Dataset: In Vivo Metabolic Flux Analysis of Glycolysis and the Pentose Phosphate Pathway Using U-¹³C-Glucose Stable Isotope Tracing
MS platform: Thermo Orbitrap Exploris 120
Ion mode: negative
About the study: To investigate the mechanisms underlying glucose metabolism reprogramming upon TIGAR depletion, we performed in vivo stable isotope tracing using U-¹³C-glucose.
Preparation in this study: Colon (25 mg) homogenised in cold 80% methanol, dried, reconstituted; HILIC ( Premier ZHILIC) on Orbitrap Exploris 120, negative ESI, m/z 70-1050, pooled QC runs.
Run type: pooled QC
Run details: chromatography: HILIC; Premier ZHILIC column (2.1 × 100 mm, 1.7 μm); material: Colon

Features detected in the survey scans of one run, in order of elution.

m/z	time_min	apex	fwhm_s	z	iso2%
168.9894	8.21	7.4e5	2	-	-
141.0169	8.22	7.9e5	2	-	-
176.8952	8.22	2.6e5	4	-	-
154.9474	8.23	3.4e5	2	-	-
191.9838	8.23	4.3e5	6	-	-
114.9341	8.23	3.9e5	3	-	-
89.0244	8.24	2.7e5	5	-	-
141.0169	8.26	8.3e5	6	-	-
168.9894	8.26	7.3e5	2	-	-
89.0244	8.26	3.0e5	5	-	-
172.9579	8.28	2.5e5	4	-	-
154.9474	8.28	3.6e5	7	-	-
158.9394	8.31	4.4e5	1	-	-
191.9838	8.31	4.0e5	5	-	-
141.0171	8.33	7.1e5	2	-	-
117.9287	8.34	8.8e5	3	-	-
168.9894	8.34	8.0e5	3	-	-
114.9341	8.34	4.1e5	5	-	-
117.9287	8.36	8.7e5	2	-	-
172.9579	8.36	2.9e5	3	-	-
191.9838	8.38	3.9e5	4	-	-
117.9287	8.39	9.2e5	3	-	-
134.8949	8.40	5.4e5	1	-	-
114.9341	8.40	3.9e5	3	-	-
154.9474	8.40	3.7e5	4	-	-
168.9894	8.42	8.0e5	6	-	-
114.9341	8.43	3.8e5	2	-	-
158.9391	8.45	5.2e5	9	-	-
191.9838	8.45	3.7e5	8	-	-
98.9491	8.45	2.6e5	3	-	-
154.9474	8.45	3.8e5	4	-	-
117.9287	8.47	8.7e5	3	-	-
114.9341	8.47	4.2e5	4	-	-
141.0171	8.47	7.2e5	2	-	-
192.9114	8.48	2.5e5	8	-	-
117.9287	8.49	8.9e5	2	-	-
134.8947	8.50	6.5e5	8	-	-
168.9893	8.50	8.7e5	4	-	-
154.9474	8.50	4.0e5	3	-	-
172.9579	8.51	2.8e5	9	-	-
117.9287	8.53	8.9e5	1	-	-
114.9341	8.54	4.4e5	3	-	-
154.9474	8.54	3.7e5	1	-	-
168.9894	8.55	8.3e5	2	-	-
271.9404	8.55	6.4e5	124	-	-
172.9579	8.55	2.9e5	6	-	-
154.9474	8.56	4.0e5	4	-	-
158.9391	8.57	5.6e5	1	-	-
98.9490	8.57	2.8e5	6	-	-
141.0169	8.57	6.6e5	1	-	-
117.9287	8.58	8.6e5	4	-	-
114.9341	8.58	4.1e5	1	-	-
141.0169	8.58	6.5e5	7	-	-
168.9893	8.59	8.8e5	2	-	-
98.9490	8.59	3.0e5	1	-	-
191.9838	8.60	3.6e5	4	-	-
114.9341	8.61	3.7e5	1	-	-
168.9893	8.62	8.8e5	1	-	-
114.9341	8.62	4.3e5	3	-	-
117.9287	8.62	9.2e5	2	-	-
158.9391	8.64	5.7e5	6	-	-
168.9894	8.65	9.2e5	4	-	-
98.9490	8.65	2.9e5	2	-	-
117.9287	8.67	9.2e5	2	-	-
172.9579	8.68	3.1e5	3	-	-
288.8988	8.69	4.0e5	116	-	-
98.9490	8.70	3.3e5	4	-	-
141.0169	8.70	5.4e5	1	-	-
168.9893	8.71	9.7e5	2	-	-
191.9838	8.71	3.1e5	4	-	-
114.9341	8.72	4.2e5	5	-	-
141.0169	8.73	5.3e5	10	-	-
158.9391	8.73	6.2e5	8	-	-
154.9474	8.73	4.2e5	7	-	-
98.9490	8.73	3.2e5	2	-	-
172.9579	8.73	3.2e5	2	-	-
134.8949	8.74	8.1e5	1	-	-
117.9287	8.75	9.4e5	3	-	-
114.9341	8.75	4.4e5	2	-	-
172.9579	8.76	3.2e5	1	-	-
211.9193	8.76	3.7e5	122	-	-
98.9490	8.76	3.2e5	3	-	-
172.9579	8.78	3.0e5	1	-	-
168.9894	8.79	1.0e6	5	-	-
158.9391	8.80	6.2e5	2	-	-
117.9287	8.81	9.6e5	3	-	-
134.8947	8.81	9.1e5	2	-	-
229.9298	8.81	7.1e5	63	-	-
172.9579	8.81	3.3e5	2	-	-
82.9541	8.81	2.6e5	5	-	-
98.9490	8.82	3.1e5	3	-	-
158.9391	8.83	6.4e5	2	-	-
117.9287	8.83	9.5e5	3	-	-
172.9579	8.84	3.0e5	2	-	-
234.9758	8.84	2.2e6	40	-	-
168.9893	8.84	1.0e6	3	-	-
118.9269	8.84	2.6e5	6	-	-
154.9474	8.85	4.4e5	7	-	-
168.9893	8.86	1.0e6	4	-	-
191.9838	8.86	2.6e5	1	-	-
98.9490	8.87	3.1e5	2	-	-
118.9269	8.89	2.9e5	2	-	-
114.9341	8.90	4.7e5	8	-	-
98.9490	8.90	3.0e5	1	-	-
117.9287	8.90	1.0e6	3	-	-
158.9391	8.91	6.7e5	4	-	-
82.9541	8.91	2.6e5	8	-	-
141.0169	8.92	4.0e5	4	-	-
98.9490	8.92	3.0e5	13	-	-
114.9341	8.93	4.4e5	4	-	-
172.9579	8.94	3.3e5	9	-	-
118.9269	8.94	2.9e5	6	-	-
191.9838	8.94	2.7e5	13	-	-
117.9287	8.95	1.0e6	5	-	-
114.9341	8.97	4.7e5	2	-	-
154.9474	8.98	4.6e5	8	-	-
114.9341	8.99	4.9e5	6	-	-
141.0169	9.00	3.7e5	4	-	-
117.9287	9.01	1.0e6	2	-	-
134.8947	9.02	1.1e6	13	-	-
158.9391	9.03	6.8e5	5	-	-
136.8917	9.03	3.8e5	7	-	-
134.8947	9.04	1.1e6	1	-	-
168.9894	9.04	1.1e6	9	-	-
118.9269	9.04	2.6e5	4	-	-
154.9474	9.05	5.1e5	5	-	-
172.9579	9.06	3.7e5	6	-	-
158.9391	9.06	7.2e5	1	-	-
94.9806	9.07	2.6e5	6	-	-
339.1999	9.08	2.6e5	128	-	-
168.9893	9.08	1.1e6	4	-	-
141.0169	9.08	3.7e5	3	-	-
117.9287	9.09	1.1e6	4	-	-
154.9474	9.10	4.7e5	4	-	-
118.9269	9.10	2.8e5	4	-	-
194.9058	9.11	1.9e6	3	-	-
114.9341	9.11	4.9e5	3	-	-
158.9391	9.11	7.1e5	3	-	-
141.0169	9.11	3.4e5	2	-	-
157.1234	9.11	2.5e5	2	-	-
172.9579	9.12	3.5e5	2	-	-
294.8311	9.12	3.2e5	72	-	-
216.8538	9.12	2.1e6	81	-	-
158.9391	9.13	7.1e5	4	-	-
118.9269	9.13	2.9e5	6	-	-
172.9579	9.14	3.7e5	2	-	-
136.8917	9.14	3.8e5	6	-	-
154.9474	9.15	5.2e5	2	-	-
114.9341	9.15	4.8e5	2	-	-
117.9287	9.16	1.1e6	4	-	-
158.9391	9.17	7.3e5	6	-	-
172.9579	9.17	3.8e5	2	-	-
141.0169	9.17	3.6e5	6	-	-
94.9806	9.18	3.0e5	17	-	-
194.9058	9.18	1.9e6	5	-	-
154.9474	9.20	4.9e5	3	-	-
117.9287	9.20	1.0e6	2	-	-
214.8593	9.20	2.6e5	37	-	-
114.9341	9.21	4.9e5	4	-	-
168.9894	9.21	1.2e6	5	-	-
116.9300	9.21	2.6e5	1	-	-
172.9579	9.22	3.9e5	2	-	-
141.0169	9.23	3.8e5	2	-	-
172.9579	9.23	3.5e5	3	-	-
158.9391	9.24	7.2e5	2	-	-
134.8947	9.25	1.2e6	4	-	-
117.9287	9.25	1.1e6	1	-	-
256.2363	9.25	4.0e5	67	-	-
157.1234	9.25	2.7e5	9	-	-
114.9341	9.26	5.3e5	5	-	-
118.9269	9.26	2.7e5	4	-	-
117.9287	9.28	1.1e6	2	-	-
158.9391	9.28	7.4e5	2	-	-
154.9474	9.29	5.1e5	4	-	-
136.8917	9.29	3.9e5	9	-	-
172.9579	9.30	3.7e5	2	-	-
194.9058	9.31	1.9e6	9	-	-
141.0169	9.31	3.8e5	3	-	-
118.9269	9.32	2.9e5	6	-	-
157.1234	9.32	2.8e5	3	-	-
114.9341	9.33	5.1e5	1	-	-
168.9894	9.33	1.1e6	4	-	-
384.9715	9.33	1.0e6	122	-	-
281.2486	9.33	7.3e5	59	-	-
134.8947	9.34	1.2e6	2	-	-
117.9287	9.34	1.1e6	4	-	-
114.9341	9.35	4.8e5	2	-	-
141.0169	9.35	3.7e5	3	-	-
154.9474	9.36	5.2e5	3	-	-
117.9287	9.36	1.1e6	1	-	-
172.9579	9.36	3.7e5	2	-	-
134.8947	9.37	1.2e6	5	-	-
114.9341	9.37	4.7e5	2	-	-
172.9579	9.38	3.7e5	1	-	-
141.0169	9.40	3.6e5	1	-	-
117.9287	9.41	1.1e6	3	-	-
154.9474	9.41	5.2e5	3	-	-
157.1234	9.41	2.6e5	5	-	-
118.9269	9.41	2.9e5	3	-	-
168.9894	9.42	1.2e6	7	-	-
289.8966	9.42	2.6e5	64	-	-
114.9341	9.42	4.8e5	5	-	-
141.0169	9.42	3.8e5	3	-	-
117.9287	9.43	1.0e6	1	-	-
194.9058	9.44	1.8e6	4	-	-
229.9298	9.44	6.6e5	18	-	-
136.8920	9.44	3.6e5	1	-	-
94.9806	9.45	2.7e5	6	-	-
337.3113	9.46	3.2e5	47	-	-
114.9341	9.46	5.4e5	3	-	-
134.8947	9.47	1.2e6	5	-	-
158.9391	9.47	8.0e5	5	-	-
255.2330	9.47	2.2e6	84	-	-
217.8539	9.48	4.8e5	72	-	-
154.9474	9.49	5.1e5	5	-	-
141.0169	9.49	4.0e5	1	-	-
157.1234	9.49	2.6e5	1	1	-
441.2031	9.49	5.4e5	89	-	-
